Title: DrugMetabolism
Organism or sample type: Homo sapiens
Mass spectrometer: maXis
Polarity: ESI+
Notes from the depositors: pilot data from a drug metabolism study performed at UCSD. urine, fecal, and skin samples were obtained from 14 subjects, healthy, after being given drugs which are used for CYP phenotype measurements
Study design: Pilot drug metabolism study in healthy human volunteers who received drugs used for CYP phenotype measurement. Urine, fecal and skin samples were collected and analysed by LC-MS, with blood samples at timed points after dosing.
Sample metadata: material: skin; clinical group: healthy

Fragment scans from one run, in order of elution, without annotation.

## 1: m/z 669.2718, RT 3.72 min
335.2174 28
337.1055 577
338.1081 104
339.1088 30
347.1794 28
353.1003 406
354.1065 53
429.1905 26
490.2121 21
549.2307 65
609.2546 236
610.2593 55
667.3259 38
669.2720 999

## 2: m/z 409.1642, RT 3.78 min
125.0908 89
149.0498 89
174.9936 83
177.1218 89
181.1210 106
182.0749 85
219.0598 87
245.1506 96
255.1582 125
365.1664 83
407.0274 104
407.2028 208
407.2433 390
409.1618 999

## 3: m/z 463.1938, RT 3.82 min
233.1109 47
243.0843 77
279.1634 35
283.1504 30
304.1568 29
308.7000 30
313.8163 29
341.1539 73
342.1561 35
344.1839 29
460.2438 43
461.2513 61
461.2860 122
463.1939 999

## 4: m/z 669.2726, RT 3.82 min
253.1607 61
313.1831 54
337.1016 50
351.2161 51
353.2373 59
489.2162 82
549.2228 111
609.2585 204
610.2461 102
611.2628 76
613.2798 53
667.3182 53
667.3604 103
669.2748 999

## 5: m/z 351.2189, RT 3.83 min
95.0837 538
139.1111 492
165.0821 446
194.0779 430
196.0134 384
209.1237 507
212.2193 553
220.1214 399
231.0525 399
287.1505 446
311.0316 476
331.1081 399
336.2612 615
349.1949 999

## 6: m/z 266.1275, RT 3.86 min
140.0022 428
153.1259 194
153.9997 440
163.0052 588
164.0097 291
164.0536 211
182.0350 999
201.0405 234
208.9925 240
210.0610 263
213.0526 183
219.0570 297
238.0902 371
257.0840 188

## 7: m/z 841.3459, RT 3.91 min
399.2124 13
601.2649 14
652.2067 11
661.2835 19
721.3121 25
722.2989 24
781.2708 18
781.3296 101
782.3232 47
838.4578 12
838.5549 11
839.3046 14
839.4707 27
841.3445 999

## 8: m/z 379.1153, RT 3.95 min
133.0981 25
149.0530 24
155.1097 39
159.1152 48
172.9426 25
207.0529 26
212.1423 28
272.1623 26
282.1282 26
337.6858 33
342.2204 32
363.2290 27
377.2268 70
379.1150 999

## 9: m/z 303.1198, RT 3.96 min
97.0971 53
163.1146 49
179.1424 62
237.1587 46
245.1827 65
258.1554 44
268.2637 95
273.1762 81
283.0264 72
286.2745 194
293.1706 39
301.1422 155
303.1197 999

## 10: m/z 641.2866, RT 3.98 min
156.0919 87
227.1261 166
245.0708 113
318.1616 102
436.2707 92
453.1757 269
453.2180 131
454.1916 143
471.1830 182
561.2920 113
638.4043 87
639.2347 123
639.3643 136
641.2877 999

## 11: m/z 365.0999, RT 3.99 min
114.0773 15
141.0878 11
147.0508 22
161.0916 11
168.1398 11
180.9865 17
183.1040 11
207.0542 13
221.1648 15
243.0946 22
263.1581 13
325.1299 11
363.2094 11
365.1004 999

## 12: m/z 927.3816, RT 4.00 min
181.1010 14
437.1880 13
567.2482 17
687.3024 15
747.3251 27
807.3372 31
808.3091 18
808.3468 36
809.3414 14
867.3613 126
868.3519 43
869.3654 19
925.3760 21
927.3810 999

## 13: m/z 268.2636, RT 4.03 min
89.0556 49
95.0821 49
107.0832 40
110.0577 41
125.0902 71
141.1624 40
211.1347 44
216.1890 43
221.9279 54
223.1698 82
233.0209 49
233.0991 41
264.1221 47
268.2621 999

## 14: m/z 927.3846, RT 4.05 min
237.0856 15
272.1718 16
365.2123 27
519.0695 14
627.2734 16
687.3077 36
748.3254 14
807.3419 45
807.3900 20
867.3583 133
868.3633 85
869.3590 30
925.4998 15
927.3817 999

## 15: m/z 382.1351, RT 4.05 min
83.0791 69
149.0426 72
219.1671 80
224.1076 88
237.9511 83
259.1121 117
263.0826 77
308.2293 85
338.1114 109
338.3074 397
339.3117 176
364.7285 80
380.2216 104
382.1356 999

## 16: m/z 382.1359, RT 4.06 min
124.0411 94
165.0880 96
202.9664 96
226.1158 94
245.0305 96
245.1252 99
256.1501 88
259.0955 151
290.1288 86
307.9864 86
328.0232 96
338.3090 489
339.3040 112
382.1384 999

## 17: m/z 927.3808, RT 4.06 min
183.1197 20
365.2145 28
511.2679 31
515.2154 17
571.3038 26
687.2941 17
747.3132 54
750.4131 24
807.3422 78
808.3331 33
867.3670 166
868.3721 67
869.3726 17
927.3828 999

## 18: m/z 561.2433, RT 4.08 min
125.0929 100
323.2740 118
335.2234 113
337.1000 129
345.2026 180
347.1779 98
385.1242 93
421.2610 113
441.2230 160
447.2642 100
501.2169 214
502.2251 100
559.3386 263
561.2433 999

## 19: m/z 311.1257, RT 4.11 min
120.0780 108
142.9431 114
148.0571 104
151.1070 101
153.1332 141
171.0994 138
196.1528 118
207.1724 104
235.1048 108
241.1918 121
291.1951 252
293.2060 286
295.2254 172
311.1268 999

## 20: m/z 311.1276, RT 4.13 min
123.1150 71
142.9361 282
151.1102 66
155.1022 92
175.1119 60
217.1958 67
249.2171 225
275.1998 78
277.2137 115
291.1971 199
293.2122 252
295.2309 142
309.2168 78
311.1230 999

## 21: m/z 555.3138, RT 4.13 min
125.0971 89
151.1116 51
157.0849 54
193.1298 62
211.1446 54
269.1390 60
308.2363 56
337.1061 84
384.3009 58
408.1648 74
453.1699 64
537.3385 54
553.3435 107
555.3156 999

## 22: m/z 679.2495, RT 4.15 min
149.0565 211
283.0260 70
337.1055 490
365.1370 999
365.2312 186
366.1382 229
367.1514 89
367.2022 87
369.0441 66
619.2254 73
635.1964 513
636.1932 181
637.1996 100
677.4440 95

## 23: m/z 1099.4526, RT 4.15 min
342.7151 16
357.2228 33
455.0808 17
498.1176 18
739.3092 37
778.3739 20
806.8636 16
829.5076 22
919.3890 23
979.3975 35
1039.4380 80
1040.4279 43
1041.4387 33
1099.4526 999

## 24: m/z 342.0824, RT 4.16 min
105.0292 830
106.0336 77
149.0571 936
150.0603 110
212.9829 57
220.9887 65
238.9990 238
265.0145 125
267.0154 55
283.0260 999
284.0296 102
285.0258 177
340.1147 65
342.0823 129

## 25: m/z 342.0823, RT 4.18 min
105.0289 769
149.0571 999
150.0593 61
182.9713 49
212.9820 66
238.9993 166
265.0139 170
267.0114 82
281.0277 76
283.0266 747
284.0288 108
285.0275 56
340.1169 53
342.0797 128

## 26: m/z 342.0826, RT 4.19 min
105.0292 825
106.0331 73
149.0576 999
150.0618 79
163.0737 83
182.9705 59
212.9801 63
238.9992 131
265.0130 127
281.0308 63
283.0267 753
284.0277 76
285.0255 110
342.0833 214

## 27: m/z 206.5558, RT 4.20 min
77.0352 73
82.9567 45
91.0489 42
105.0293 999
106.0330 124
160.9909 76
165.0200 40
179.0055 46
195.0491 154
195.1105 49
195.9615 43
197.0043 78
200.9801 46
204.0522 105

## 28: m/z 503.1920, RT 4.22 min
105.0283 50
149.0568 999
150.0583 130
193.0834 220
293.1060 52
337.1291 103

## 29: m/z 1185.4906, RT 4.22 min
518.9749 13
604.4951 12
696.7012 12
765.3466 17
803.3700 13
825.3581 18
885.3901 20
1005.4532 28
1065.4540 32
1066.4222 16
1125.4595 65
1126.4650 39
1127.4738 21
1185.4939 999

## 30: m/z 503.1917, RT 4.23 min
105.0302 38
149.0573 999
150.0595 48
163.0702 35
193.0847 199
194.0902 38
233.0745 39
293.1011 61
295.2253 36
337.1288 118
338.1233 32
501.2733 63
501.3327 66

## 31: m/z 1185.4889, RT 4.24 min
127.1108 14
169.0975 14
683.3231 23
825.3615 13
885.3817 13
945.3967 16
1005.4393 19
1065.4563 54
1066.4633 25
1110.7727 16
1125.4720 84
1126.4731 49
1127.4863 19
1185.4957 999

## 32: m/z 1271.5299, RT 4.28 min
847.4422 16
859.6494 12
1031.4641 13
1091.4775 37
1092.4612 16
1151.4821 62
1152.5204 20
1153.5398 17
1211.4939 38
1212.4890 12
1212.5454 20
1213.5131 15
1269.5128 13
1271.5281 999

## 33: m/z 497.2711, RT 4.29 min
105.0136 23
157.0874 25
249.2205 22
263.1600 25
265.1492 29
307.1174 29
325.1314 26
327.2337 22
332.1868 26
336.0475 26
337.1080 34
365.2000 24
495.3234 58
497.2736 999

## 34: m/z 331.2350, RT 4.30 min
109.0961 50
149.0558 541
150.0629 55
182.9735 77
185.1315 57
189.0958 51
193.0381 45
247.0943 46
267.0646 60
271.2020 999
272.2060 257
275.0455 57
275.1028 87
329.2705 60

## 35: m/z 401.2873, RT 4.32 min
138.9510 14
149.0585 28
165.1232 13
185.1181 17
227.1267 24
247.0363 13
345.1399 40
351.2262 14
359.2712 13
381.1769 13
399.0823 26
399.2451 33
399.3142 16
401.2876 999

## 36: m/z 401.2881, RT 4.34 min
163.0730 5
189.1642 5
235.1393 5
249.0455 6
326.6548 7
345.1476 26
376.9972 6
399.2396 15
401.2881 999

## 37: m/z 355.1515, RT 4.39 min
121.1007 84
142.9393 65
147.0813 51
174.8535 65
185.0262 59
199.1460 57
227.1062 74
233.2405 61
243.0533 55
254.1409 53
300.2159 53
353.1491 68
353.2246 84
355.1506 999

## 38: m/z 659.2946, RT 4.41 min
267.1633 39
337.1025 269
338.1040 32
341.2093 57
345.1793 999
346.1840 155
347.1827 41
365.1346 34
489.2606 30
603.4055 34
657.3262 34
657.4012 50

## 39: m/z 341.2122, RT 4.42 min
105.0278 68
114.0610 45
137.0891 59
163.0720 211
211.1693 45
240.2301 66
279.2307 94
301.1656 46
306.2479 42
321.2411 68
339.1082 341
339.1846 62
339.2444 94
341.2127 999

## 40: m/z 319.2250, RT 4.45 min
144.9750 85
159.1139 78
173.0268 92
221.1585 99
225.1231 85
238.1329 102
240.2579 92
243.2300 92
255.2018 85
283.1854 126
294.8884 95
301.2176 89
317.2096 191
319.2207 999

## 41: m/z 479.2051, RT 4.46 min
134.0365 39
159.0726 53
187.1210 61
215.0197 40
219.0915 40
269.2175 63
308.2918 44
358.0932 45
395.1248 52
458.3288 40
462.3307 41
477.2700 65
477.3205 220
479.2018 999

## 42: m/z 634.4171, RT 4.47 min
142.0837 91
154.0862 182
166.0881 47
172.0934 97
337.1093 55
365.1362 999
366.1348 132
436.3427 158
454.3543 723
455.3525 171
472.3590 95
616.4067 85
632.3719 150
632.8727 156

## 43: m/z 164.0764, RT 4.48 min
105.0293 999
106.0336 107
164.0756 274

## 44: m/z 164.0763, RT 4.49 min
91.0506 31
105.0290 999
106.0310 86
164.0772 244

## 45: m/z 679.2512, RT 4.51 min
102.0636 35
133.0806 61
177.1070 36
297.2422 38
337.1033 999
338.1082 251
339.1068 53
365.1363 645
366.1375 156
676.4065 103
676.8942 48
677.3984 63

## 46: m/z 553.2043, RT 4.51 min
87.0370 21
149.0561 176
163.0745 30
168.1043 20
193.0832 38
311.2065 25
333.0948 77
367.2466 23
537.3411 26
550.3209 47
551.3170 70
551.5721 78
551.6688 29
553.2032 999

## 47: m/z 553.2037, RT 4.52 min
133.0839 21
149.0558 16
165.0856 13
177.1133 12
261.1074 11
270.1446 12
333.0924 67
334.1016 23
431.1703 18
550.3243 16
551.3182 118
551.5675 49
551.6586 56
553.2040 999

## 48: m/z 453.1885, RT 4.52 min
123.1253 16
125.0912 28
147.0746 16
184.0793 19
269.1533 17
332.1777 19
347.1893 91
348.1920 82
395.2128 17
450.7551 18
451.1714 27
451.2517 34
451.3149 27
453.1883 999

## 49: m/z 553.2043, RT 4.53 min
89.0559 42
106.0461 13
133.0829 19
166.0881 12
210.1167 22
233.0766 12
333.0892 48
388.3036 68
431.1648 30
432.1740 11
550.3168 25
551.3184 176
551.6561 147
553.2050 999

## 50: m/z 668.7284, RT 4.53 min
89.0568 43
133.0822 99
144.0726 69
163.0685 40
177.1104 107
232.1293 45
291.2318 50
311.2031 42
317.2081 39
365.1401 47
661.7289 40
666.7196 95
667.0736 177
668.7250 999

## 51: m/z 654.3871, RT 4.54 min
89.0553 44
124.0771 36
133.0807 68
177.1104 58
188.1003 37
210.1138 37
247.2062 33
335.1709 32
353.1818 73
365.1355 144
652.0478 110
652.3787 220
652.7286 107
654.3824 999

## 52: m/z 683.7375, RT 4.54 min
133.0815 118
177.1081 56
188.1027 56
337.1074 166
338.1059 216
365.1349 390
366.1387 179
367.1417 79
680.3561 121
680.4689 75
681.3896 126
681.7380 218
682.0864 83
683.7347 999

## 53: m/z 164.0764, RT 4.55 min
105.0290 999
106.0322 147
164.0767 315

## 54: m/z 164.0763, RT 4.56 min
105.0291 999
106.0323 105
164.0764 310

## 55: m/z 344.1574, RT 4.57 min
105.0292 128
163.0731 999
164.0766 108

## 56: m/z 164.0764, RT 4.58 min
105.0292 999
106.0324 121
164.0764 333

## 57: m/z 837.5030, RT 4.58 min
87.0387 16
89.0550 27
133.0835 62
177.1092 42
221.1378 19
247.2064 26
291.2311 28
451.2288 15
804.4945 15
826.5122 13
834.4861 35
835.0156 103
835.5245 104
837.4983 999

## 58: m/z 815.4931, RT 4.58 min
87.0396 18
89.0540 34
133.0823 73
155.0963 20
177.1102 36
221.1395 19
243.1512 23
247.2052 26
265.1638 14
291.2302 24
812.4722 38
813.0034 107
813.5066 108
815.4865 999

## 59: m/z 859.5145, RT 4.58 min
89.0536 21
133.0831 42
168.1042 20
177.1134 42
221.1368 35
247.2029 32
291.2313 35
705.9230 37
826.5071 32
827.0144 26
856.5055 37
857.0317 155
857.5367 155
859.5120 999

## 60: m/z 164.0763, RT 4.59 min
105.0291 999
106.0325 154
164.0762 342
